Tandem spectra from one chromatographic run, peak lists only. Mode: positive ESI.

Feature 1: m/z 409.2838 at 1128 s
data = [(67.050,162),(70.067,165),(157.003,371),(175.144,523),(349.210,185),(373.225,572),(409.287,999)]

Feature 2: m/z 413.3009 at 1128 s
data = [(252.162,329),(259.050,791),(295.003,355),(331.167,94),(367.166,198),(377.280,100),(413.305,999)]

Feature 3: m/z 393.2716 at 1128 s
data = [(72.081,128),(107.090,78),(149.028,368),(150.022,369),(151.031,340),(218.119,223),(226.165,151),(235.139,308),(262.224,163),(287.163,341),(322.253,451),(357.238,285),(358.239,999),(375.204,97)]

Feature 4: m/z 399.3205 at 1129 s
data = [(72.083,33),(86.099,71),(89.114,145),(93.065,37),(252.212,244),(271.186,190),(364.278,294),(381.322,601),(399.325,999)]

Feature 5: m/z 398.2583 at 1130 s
data = [(112.072,23),(140.067,87),(380.276,72),(398.261,999)]

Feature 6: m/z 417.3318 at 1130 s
data = [(55.056,135),(70.070,134),(72.083,271),(181.046,153),(240.163,282),(257.184,908),(274.219,283),(300.255,118),(322.273,164),(345.283,762),(346.285,254),(363.295,999),(381.292,134),(381.313,267)]

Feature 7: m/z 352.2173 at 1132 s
data = [(84.962,54),(105.069,45),(135.078,51),(145.082,35),(186.143,60),(271.183,24),(307.181,77),(335.181,282),(352.217,999)]

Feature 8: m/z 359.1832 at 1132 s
data = [(57.073,545),(70.062,101),(82.070,218),(91.052,115),(134.049,975),(197.029,337),(341.172,999),(342.089,889)]

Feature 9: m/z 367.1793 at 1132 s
data = [(59.050,34),(79.057,195),(97.971,87),(153.018,81),(181.050,221),(211.066,999),(237.079,270),(251.088,208),(251.107,35),(323.229,157),(331.147,379),(331.174,159),(349.185,123),(367.183,753)]

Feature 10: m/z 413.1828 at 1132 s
data = [(119.016,21),(137.028,23),(165.059,37),(211.062,409),(225.081,44),(237.088,30),(301.138,84),(331.151,299),(331.168,44),(367.173,999),(377.270,94)]

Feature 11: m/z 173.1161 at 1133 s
data = [(55.938,219),(58.077,45),(62.979,93),(70.052,25),(71.058,185),(76.020,153),(76.023,77),(88.009,110),(90.901,999),(90.976,112),(103.029,119),(128.059,249),(129.034,200),(131.928,135)]

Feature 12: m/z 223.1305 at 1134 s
data = [(73.050,59),(75.029,45),(115.003,38),(119.000,67),(133.012,104),(160.950,49),(162.972,102),(164.983,109),(175.980,38),(176.985,40),(189.022,87),(191.001,634),(207.033,999),(209.008,32)]

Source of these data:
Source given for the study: vinegar
Acquired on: Agilent 5977B,  TripleTOF5600
Material: commercial vinegar
Dataset: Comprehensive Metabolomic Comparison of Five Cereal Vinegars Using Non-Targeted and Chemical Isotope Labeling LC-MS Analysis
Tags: GC-MS, LC-MS
